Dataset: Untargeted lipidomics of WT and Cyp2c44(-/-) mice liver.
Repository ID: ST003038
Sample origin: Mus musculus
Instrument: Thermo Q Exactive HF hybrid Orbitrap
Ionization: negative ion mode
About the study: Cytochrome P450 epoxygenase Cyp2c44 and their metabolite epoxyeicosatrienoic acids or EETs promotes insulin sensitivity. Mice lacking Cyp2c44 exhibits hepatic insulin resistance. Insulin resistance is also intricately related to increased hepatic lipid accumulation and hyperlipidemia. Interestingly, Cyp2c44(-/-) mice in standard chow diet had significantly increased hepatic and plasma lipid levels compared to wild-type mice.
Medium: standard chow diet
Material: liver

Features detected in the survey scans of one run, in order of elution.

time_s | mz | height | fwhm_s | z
390 | 311.1696 | 6.7e5 | 5 | -
390 | 679.5155 | 6.7e5 | 7 | -
390 | 824.4728 | 6.7e5 | 7 | -
390 | 527.4325 | 6.6e5 | 8 | -
390 | 361.1510 | 6.6e5 | 7 | -
390 | 315.1457 | 6.4e5 | 8 | -
390 | 947.5143 | 6.4e5 | 6 | -
390 | 639.4840 | 6.3e5 | 10 | 1
390 | 868.4988 | 6.3e5 | 7 | -
390 | 377.2730 | 6.2e5 | 5 | -
390 | 359.1721 | 6.2e5 | 7 | -
390 | 389.1829 | 6.1e5 | 7 | -
390 | 461.2400 | 6.1e5 | 6 | -
390 | 840.5048 | 6.1e5 | 5 | -
390 | 521.4213 | 6.1e5 | 8 | -
390 | 569.4431 | 5.9e5 | 7 | -
390 | 579.4633 | 5.8e5 | 10 | -
390 | 433.2084 | 5.8e5 | 6 | -
390 | 373.1876 | 5.7e5 | 7 | -
390 | 832.5359 | 5.7e5 | 12 | -
390 | 770.4624 | 5.6e5 | 5 | -
390 | 477.2354 | 5.5e5 | 6 | -
390 | 417.2136 | 5.5e5 | 6 | -
390 | 640.3619 | 5.4e5 | 5 | -
390 | 802.4895 | 5.4e5 | 6 | -
390 | 660.3910 | 5.3e5 | 9 | -
390 | 860.4908 | 5.2e5 | 10 | -
390 | 417.1773 | 5.2e5 | 7 | -
390 | 653.4996 | 5.2e5 | 7 | -
390 | 411.2759 | 5.2e5 | 7 | -
390 | 965.5241 | 5.1e5 | 6 | -
390 | 343.1402 | 5.1e5 | 7 | -
390 | 373.1511 | 5.0e5 | 10 | -
390 | 670.3719 | 4.9e5 | 10 | -
390 | 681.5308 | 4.9e5 | 8 | -
390 | 285.0983 | 4.8e5 | 8 | -
390 | 453.2864 | 4.7e5 | 7 | -
390 | 637.4691 | 4.7e5 | 8 | -
390 | 391.1982 | 4.6e5 | 6 | -
390 | 357.1566 | 4.6e5 | 7 | -
390 | 368.2807 | 4.6e5 | 7 | -
390 | 844.4966 | 4.6e5 | 7 | -
390 | 473.2818 | 4.6e5 | 8 | -
390 | 718.4319 | 4.5e5 | 6 | -
390 | 435.1877 | 4.4e5 | 5 | -
390 | 341.3067 | 4.4e5 | 5 | -
390 | 447.1875 | 4.4e5 | 5 | -
390 | 447.2246 | 4.3e5 | 6 | -
390 | 343.1769 | 4.3e5 | 8 | -
390 | 299.1505 | 4.3e5 | 7 | -
390 | 621.4734 | 4.2e5 | 10 | -
390 | 423.3483 | 4.2e5 | 7 | -
390 | 425.2917 | 4.1e5 | 7 | -
390 | 347.1355 | 4.0e5 | 7 | -
390 | 375.2031 | 4.0e5 | 7 | -
390 | 655.4787 | 4.0e5 | 7 | -
390 | 466.1669 | 4.0e5 | 4 | -
390 | 275.1142 | 3.9e5 | 15 | -
390 | 475.2191 | 3.9e5 | 8 | -
390 | 333.1565 | 3.9e5 | 7 | -
390 | 429.2135 | 3.8e5 | 6 | -
390 | 545.3335 | 3.8e5 | 6 | -
390 | 533.4218 | 3.8e5 | 10 | -
390 | 309.1745 | 3.7e5 | 5 | -
390 | 327.1458 | 3.7e5 | 10 | -
390 | 577.4482 | 3.7e5 | 7 | -
390 | 377.1828 | 3.7e5 | 10 | -
390 | 489.2710 | 3.6e5 | 5 | -
390 | 383.3172 | 3.6e5 | 7 | -
390 | 723.5419 | 3.6e5 | 10 | -
390 | 311.2239 | 3.6e5 | 8 | -
390 | 531.3174 | 3.5e5 | 4 | -
390 | 363.1672 | 3.5e5 | 4 | -
390 | 651.4842 | 3.5e5 | 10 | -
390 | 297.1352 | 3.5e5 | 16 | -
390 | 261.0979 | 3.5e5 | 10 | -
390 | 541.4487 | 3.5e5 | 10 | -
390 | 435.2970 | 3.4e5 | 4 | -
390 | 449.2038 | 3.4e5 | 6 | -
390 | 607.4572 | 3.3e5 | 12 | -
390 | 385.1515 | 3.3e5 | 6 | -
390 | 635.4900 | 3.3e5 | 10 | -
390 | 579.4264 | 3.3e5 | 7 | -
390 | 753.5529 | 3.3e5 | 10 | -
390 | 563.4318 | 3.2e5 | 11 | -
390 | 385.1874 | 3.1e5 | 11 | -
390 | 303.1457 | 3.1e5 | 10 | -
390 | 241.1085 | 3.0e5 | 17 | -
390 | 215.0563 | 3.0e5 | 17 | -
390 | 667.4794 | 2.9e5 | 11 | -
390 | 283.1191 | 2.9e5 | 15 | -
390 | 371.2086 | 2.7e5 | 11 | -
391 | 684.3884 | 1.4e6 | 5 | -
391 | 437.3641 | 1.4e6 | 5 | -
391 | 828.5042 | 1.2e6 | 7 | 1
391 | 553.4485 | 1.2e6 | 10 | 1
391 | 499.3281 | 1.1e6 | 7 | -
391 | 565.4474 | 1.0e6 | 10 | 1
391 | 651.4117 | 9.9e5 | 5 | 1
391 | 511.3279 | 9.6e5 | 6 | -
391 | 403.2707 | 9.4e5 | 6 | -
391 | 694.4299 | 8.7e5 | 5 | -
391 | 289.1296 | 8.2e5 | 10 | -
391 | 368.2634 | 8.2e5 | 4 | -
391 | 515.3229 | 8.0e5 | 7 | -
391 | 981.5179 | 7.8e5 | 8 | 1
391 | 494.3250 | 7.5e5 | 10 | 1
391 | 467.3020 | 7.3e5 | 8 | -
391 | 287.1139 | 7.2e5 | 10 | -
391 | 455.3020 | 7.2e5 | 8 | -
391 | 611.4895 | 6.2e5 | 10 | -
391 | 257.1034 | 6.2e5 | 21 | -
391 | 931.5202 | 6.0e5 | 4 | -
391 | 507.4054 | 5.8e5 | 8 | -
391 | 638.4043 | 5.5e5 | 7 | -
391 | 440.0748 | 5.5e5 | 5 | -
391 | 387.1667 | 5.4e5 | 7 | -
391 | 317.1608 | 5.4e5 | 7 | -
391 | 369.3014 | 5.4e5 | 8 | -
391 | 457.2816 | 5.4e5 | 6 | -
391 | 395.2810 | 5.3e5 | 10 | -
391 | 255.0877 | 5.3e5 | 10 | -
391 | 271.1192 | 5.3e5 | 14 | -
391 | 431.2288 | 5.1e5 | 8 | -
391 | 665.4999 | 5.1e5 | 8 | -
391 | 371.1714 | 5.1e5 | 7 | -
391 | 597.4740 | 5.0e5 | 7 | -
391 | 443.2659 | 4.9e5 | 4 | -
391 | 391.1622 | 4.8e5 | 6 | -
391 | 697.5260 | 4.8e5 | 7 | -
391 | 431.1928 | 4.6e5 | 8 | -
391 | 243.0877 | 4.6e5 | 10 | -
391 | 347.1720 | 4.6e5 | 7 | -
391 | 303.1095 | 4.6e5 | 10 | -
391 | 259.0825 | 4.5e5 | 10 | -
391 | 329.1250 | 4.4e5 | 8 | -
391 | 425.3283 | 4.4e5 | 7 | -
391 | 339.2345 | 4.2e5 | 5 | -
391 | 695.5102 | 4.2e5 | 10 | -
391 | 359.1358 | 4.2e5 | 10 | -
391 | 353.3067 | 4.2e5 | 4 | -
391 | 683.5097 | 4.1e5 | 10 | -
391 | 538.3578 | 4.1e5 | 5 | -
391 | 641.4989 | 4.1e5 | 10 | -
391 | 599.4536 | 4.0e5 | 8 | -
391 | 299.1872 | 4.0e5 | 7 | -
391 | 709.5264 | 3.7e5 | 17 | -
391 | 489.2350 | 3.7e5 | 7 | -
391 | 313.1301 | 3.7e5 | 16 | -
391 | 730.4303 | 3.7e5 | 5 | -
391 | 357.1927 | 3.5e5 | 8 | -
391 | 341.2703 | 3.4e5 | 5 | -
391 | 593.4429 | 3.3e5 | 17 | -
391 | 313.1669 | 3.3e5 | 10 | -
391 | 549.4167 | 3.2e5 | 6 | -
391 | 739.5370 | 3.1e5 | 8 | -
391 | 257.1398 | 3.1e5 | 10 | -
391 | 587.3800 | 3.1e5 | 6 | -
391 | 591.4633 | 3.0e5 | 21 | -
391 | 305.1251 | 3.0e5 | 12 | -
391 | 355.1407 | 2.9e5 | 10 | -
391 | 285.1347 | 2.9e5 | 10 | -
391 | 555.4275 | 2.9e5 | 15 | -
391 | 435.2253 | 2.9e5 | 7 | -
391 | 269.1036 | 2.9e5 | 11 | -
391 | 669.4944 | 2.9e5 | 14 | -
391 | 315.1816 | 2.9e5 | 11 | -
391 | 243.1240 | 2.7e5 | 21 | -
391 | 247.0826 | 2.6e5 | 21 | -
392 | 481.4266 | 8.2e5 | 7 | -
392 | 317.1248 | 6.4e5 | 20 | -
392 | 215.0927 | 5.6e5 | 59 | -
392 | 467.4117 | 5.4e5 | 6 | -
392 | 259.1188 | 5.1e5 | 59 | -
392 | 395.3175 | 4.8e5 | 7 | -
392 | 327.2547 | 4.1e5 | 7 | -
392 | 610.4771 | 3.1e5 | 15 | -
393 | 606.3417 | 1.3e6 | 8 | 1
393 | 231.0876 | 1.1e6 | 30 | -
393 | 890.5435 | 6.3e5 | 16 | -
393 | 431.3302 | 4.2e5 | 4 | -
393 | 213.0772 | 3.9e5 | 51 | -
393 | 915.5460 | 3.8e5 | 7 | -
393 | 877.5654 | 2.4e5 | 31 | -
393 | 217.1084 | 2.3e5 | 29 | -
393 | 213.1136 | 1.8e5 | 30 | -
394 | 439.2832 | 3.0e5 | 5 | -
395 | 752.4514 | 3.4e5 | 8 | -
397 | 592.3624 | 1.0e6 | 5 | -
397 | 620.3571 | 8.6e5 | 10 | -
397 | 866.5775 | 3.5e5 | 11 | 1
397 | 782.4617 | 2.7e5 | 6 | -
397 | 942.5743 | 2.5e5 | 38 | -
397 | 940.5599 | 1.2e5 | 7 | -
398 | 606.3781 | 1.3e6 | 5 | 1
398 | 842.5206 | 8.6e5 | 19 | 1
398 | 630.3782 | 6.3e5 | 6 | 1
398 | 846.5149 | 4.2e5 | 34 | -
398 | 660.4250 | 3.7e5 | 6 | -
398 | 820.5021 | 2.4e5 | 5 | -
